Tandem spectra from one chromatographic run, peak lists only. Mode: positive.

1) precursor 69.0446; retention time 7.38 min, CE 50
42.924 115
69.045 999

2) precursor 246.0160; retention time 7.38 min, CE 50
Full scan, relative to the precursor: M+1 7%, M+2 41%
56.890 76
84.911 999
133.731 84

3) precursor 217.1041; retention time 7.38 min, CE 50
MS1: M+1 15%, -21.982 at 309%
59.242 589
84.383 668
217.104 999

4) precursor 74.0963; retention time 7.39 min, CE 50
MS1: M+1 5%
46.065 103
74.096 999

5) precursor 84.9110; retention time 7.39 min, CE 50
84.911 999

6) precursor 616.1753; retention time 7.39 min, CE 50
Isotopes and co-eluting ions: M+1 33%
497.144 387
498.149 739
539.375 85
557.161 782
616.175 999

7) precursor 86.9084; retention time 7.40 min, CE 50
86.909 999
87.092 8

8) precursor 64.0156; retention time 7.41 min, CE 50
42.341 999
44.459 996
47.032 885

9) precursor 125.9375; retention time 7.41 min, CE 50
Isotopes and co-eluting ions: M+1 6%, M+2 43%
41.454 153
52.378 151
80.856 151
84.911 999
108.044 208

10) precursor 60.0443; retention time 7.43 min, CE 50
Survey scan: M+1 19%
42.034 22
43.018 368
60.044 999

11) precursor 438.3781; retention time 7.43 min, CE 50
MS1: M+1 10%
55.809 877
97.138 933
117.775 999
120.913 820
138.805 898
257.700 826

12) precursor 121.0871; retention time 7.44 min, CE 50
41.016 60
44.906 65
74.078 999
96.106 73
121.087 327

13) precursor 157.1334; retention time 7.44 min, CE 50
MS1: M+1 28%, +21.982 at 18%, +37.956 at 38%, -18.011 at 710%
40.258 733
41.957 848
47.916 751
62.691 812
72.208 752
120.023 912
129.747 900
154.712 999

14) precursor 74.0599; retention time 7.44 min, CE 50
46.065 999
74.060 47

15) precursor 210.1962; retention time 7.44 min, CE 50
48.070 999
52.286 855
53.067 856
74.515 938
80.950 834

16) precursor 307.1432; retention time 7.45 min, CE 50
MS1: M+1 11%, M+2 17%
66.055 508
185.038 571
187.054 825
261.137 999
285.263 483

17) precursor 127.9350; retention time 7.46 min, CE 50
48.993 375
55.054 443
78.055 387
82.065 650
86.909 999

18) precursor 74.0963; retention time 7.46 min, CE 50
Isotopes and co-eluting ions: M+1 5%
46.065 109
74.096 999

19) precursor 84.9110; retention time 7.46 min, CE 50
84.911 999

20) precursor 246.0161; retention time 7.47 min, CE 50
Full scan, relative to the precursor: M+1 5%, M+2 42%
59.073 39
84.911 999
188.912 41
229.082 41

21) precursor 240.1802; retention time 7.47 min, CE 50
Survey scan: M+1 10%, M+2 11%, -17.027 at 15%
50.758 773
58.065 999
73.817 684
120.503 848
122.462 767
131.271 699
152.673 793

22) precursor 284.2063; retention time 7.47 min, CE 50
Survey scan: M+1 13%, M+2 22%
50.739 960
54.025 913
69.687 999
81.201 941
92.493 954
142.750 911
198.796 967

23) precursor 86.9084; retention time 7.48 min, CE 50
65.033 6
86.909 999

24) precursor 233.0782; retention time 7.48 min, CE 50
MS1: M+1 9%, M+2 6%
170.873 846
178.492 999
196.651 964

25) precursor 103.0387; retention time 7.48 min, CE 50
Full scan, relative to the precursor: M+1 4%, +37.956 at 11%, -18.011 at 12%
43.018 736
58.065 579
85.028 602
86.097 999
103.039 965

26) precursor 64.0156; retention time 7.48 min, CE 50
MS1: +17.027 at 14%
40.041 752
40.888 779
41.924 919
42.103 794
42.637 766
43.798 819
44.534 792
46.829 771
48.030 884
49.623 845
52.009 792
52.898 767
54.052 773
55.144 839
56.700 999
57.744 824
58.251 843
61.197 822

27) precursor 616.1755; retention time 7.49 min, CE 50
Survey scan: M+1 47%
497.144 499
498.150 708
557.167 805
616.179 999

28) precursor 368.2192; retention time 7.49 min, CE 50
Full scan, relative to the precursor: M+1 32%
52.061 734
72.552 829
85.526 943
94.665 999
121.950 882
128.937 743

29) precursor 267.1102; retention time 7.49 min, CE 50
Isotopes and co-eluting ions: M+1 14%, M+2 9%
232.416 338
267.112 999

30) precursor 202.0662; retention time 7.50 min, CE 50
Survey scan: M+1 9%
53.068 320
58.065 999
142.122 727

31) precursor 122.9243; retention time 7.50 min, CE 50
76.094 999
80.050 442
85.938 175
95.050 188

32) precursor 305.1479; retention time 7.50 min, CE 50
58.065 499
91.054 999
92.058 384
93.879 146

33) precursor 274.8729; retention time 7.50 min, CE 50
56.409 356
90.066 394
90.844 418
94.940 392
96.731 363
114.672 364
122.925 999

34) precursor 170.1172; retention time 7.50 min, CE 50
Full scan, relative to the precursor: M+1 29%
42.670 294
44.875 314
45.115 303
45.817 288
54.803 318
57.321 319
62.022 313
69.878 387
91.381 269
97.576 298
126.456 341
140.660 323
170.118 999

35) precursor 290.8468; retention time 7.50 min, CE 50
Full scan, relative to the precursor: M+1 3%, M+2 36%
77.164 71
77.845 61
93.855 67
101.237 62
114.481 62
122.924 999
148.698 71
162.694 68
217.858 69

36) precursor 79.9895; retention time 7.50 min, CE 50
45.379 931
49.094 999
49.733 905
50.639 867
73.761 942

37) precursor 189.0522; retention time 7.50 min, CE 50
57.023 861
59.726 999
94.240 961
123.789 919

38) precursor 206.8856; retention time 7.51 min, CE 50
61.561 208
99.480 203
118.041 253
122.925 999

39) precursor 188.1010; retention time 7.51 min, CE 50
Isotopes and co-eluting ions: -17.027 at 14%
97.075 520
101.070 173
125.069 357
129.064 383
142.096 999

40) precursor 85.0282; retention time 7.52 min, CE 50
84.911 999

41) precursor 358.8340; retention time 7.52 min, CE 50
56.259 872
67.319 921
79.300 999
126.650 811
202.855 786
249.106 886
277.181 810

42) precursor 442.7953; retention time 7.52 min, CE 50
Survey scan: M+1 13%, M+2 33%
66.949 403
74.078 369
74.927 458
122.924 999
161.106 402
296.363 478

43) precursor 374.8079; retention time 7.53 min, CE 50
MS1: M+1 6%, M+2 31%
51.060 338
51.507 357
80.541 371
122.925 999

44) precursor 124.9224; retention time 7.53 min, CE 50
40.961 999
43.177 79
43.633 90
44.747 76
49.224 86
58.860 85
66.005 77
86.508 86

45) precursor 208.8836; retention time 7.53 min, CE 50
50.074 937
51.743 871
82.648 796
124.923 999
149.415 975
160.334 910

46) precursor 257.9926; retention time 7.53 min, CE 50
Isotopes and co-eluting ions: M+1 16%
56.917 875
63.446 871
78.987 872
127.693 999
219.809 960

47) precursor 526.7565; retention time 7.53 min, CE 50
118.460 259
119.397 278
122.925 999
160.670 272
215.697 291
266.859 259
523.271 353

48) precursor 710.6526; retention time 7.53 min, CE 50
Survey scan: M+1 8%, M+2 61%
87.936 128
122.924 999
149.876 117
206.886 705
650.561 125

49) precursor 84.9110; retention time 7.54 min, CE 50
41.278 13
41.293 10
43.067 11
49.028 11
66.243 11
84.911 999

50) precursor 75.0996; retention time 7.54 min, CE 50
42.283 66
75.100 999

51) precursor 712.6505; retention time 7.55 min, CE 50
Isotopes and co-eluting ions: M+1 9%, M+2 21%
122.925 999
206.886 430
208.884 421
253.879 187

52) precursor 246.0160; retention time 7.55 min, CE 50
84.911 999
100.838 416
134.740 489
134.856 441
139.869 464
223.664 490

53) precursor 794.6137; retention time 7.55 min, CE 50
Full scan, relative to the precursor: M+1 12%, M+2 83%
122.924 999
153.865 84
206.886 628
207.993 77
290.848 267
483.412 77

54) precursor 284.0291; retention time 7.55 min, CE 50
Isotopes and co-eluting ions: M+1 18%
60.019 928
70.010 805
82.989 999
181.988 815

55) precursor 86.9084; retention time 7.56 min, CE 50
59.948 39
86.909 999

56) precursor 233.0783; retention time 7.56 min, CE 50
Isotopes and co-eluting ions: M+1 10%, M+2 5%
66.820 999
106.814 950
121.248 909
156.019 867
189.102 935

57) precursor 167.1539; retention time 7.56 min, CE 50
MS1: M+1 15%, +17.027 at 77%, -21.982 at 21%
71.223 245
167.155 999

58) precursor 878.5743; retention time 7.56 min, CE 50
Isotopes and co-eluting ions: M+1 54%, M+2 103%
122.925 999
206.885 551
290.847 406
514.390 87
619.511 90
738.437 84

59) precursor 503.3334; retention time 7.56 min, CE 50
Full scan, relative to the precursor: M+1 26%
61.688 865
62.312 920
69.816 816
73.832 932
86.806 907
94.678 980
452.073 856
503.335 999

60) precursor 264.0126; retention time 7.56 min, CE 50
50.505 894
51.320 979
56.822 999
72.945 819
94.670 881
100.365 816
165.152 840

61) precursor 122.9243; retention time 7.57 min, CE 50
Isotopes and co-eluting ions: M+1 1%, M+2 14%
76.094 573
80.050 323
94.930 174
122.924 999

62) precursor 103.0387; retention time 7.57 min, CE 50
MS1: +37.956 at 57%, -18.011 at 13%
50.643 678
53.139 582
54.947 743
80.698 669
86.097 999

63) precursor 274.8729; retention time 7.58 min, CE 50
61.324 435
69.320 380
71.764 459
78.261 446
122.925 999
186.205 382
239.165 421

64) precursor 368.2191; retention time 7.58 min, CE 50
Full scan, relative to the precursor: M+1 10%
57.380 711
59.688 896
61.668 775
69.096 999
135.658 981
226.215 934
247.580 802

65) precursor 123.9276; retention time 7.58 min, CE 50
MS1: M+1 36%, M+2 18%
52.302 901
73.520 999
78.642 948

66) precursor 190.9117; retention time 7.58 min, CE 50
76.078 874
87.233 954
157.963 999

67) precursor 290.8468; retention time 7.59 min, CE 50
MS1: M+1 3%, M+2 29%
122.924 999

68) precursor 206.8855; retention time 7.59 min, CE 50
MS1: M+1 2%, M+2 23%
57.111 24
73.808 23
122.924 999

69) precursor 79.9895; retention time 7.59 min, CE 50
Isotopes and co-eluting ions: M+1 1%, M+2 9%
49.084 999

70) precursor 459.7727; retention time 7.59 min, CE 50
62.193 493
109.755 441
122.925 999
190.668 480
229.931 467

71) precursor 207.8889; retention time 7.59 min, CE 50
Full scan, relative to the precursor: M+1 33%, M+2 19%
97.048 898
111.440 999
123.928 969
126.603 979
148.298 947
206.278 887

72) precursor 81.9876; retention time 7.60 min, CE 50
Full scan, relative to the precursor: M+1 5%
40.961 999
53.462 100
58.153 105
64.692 116

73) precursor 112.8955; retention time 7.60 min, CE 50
70.065 999
72.882 240
80.052 274
96.081 905
112.896 585

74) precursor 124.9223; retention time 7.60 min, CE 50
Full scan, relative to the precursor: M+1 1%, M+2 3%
40.961 999
124.922 21

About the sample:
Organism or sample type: Homo sapiens (uninfected)
Mass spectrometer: Thermo Orbitrap Exploris 240
Health: uninfected
Treatment: vehicle (DMSO)
Time: 12 h
Material: red blood cells
Sample: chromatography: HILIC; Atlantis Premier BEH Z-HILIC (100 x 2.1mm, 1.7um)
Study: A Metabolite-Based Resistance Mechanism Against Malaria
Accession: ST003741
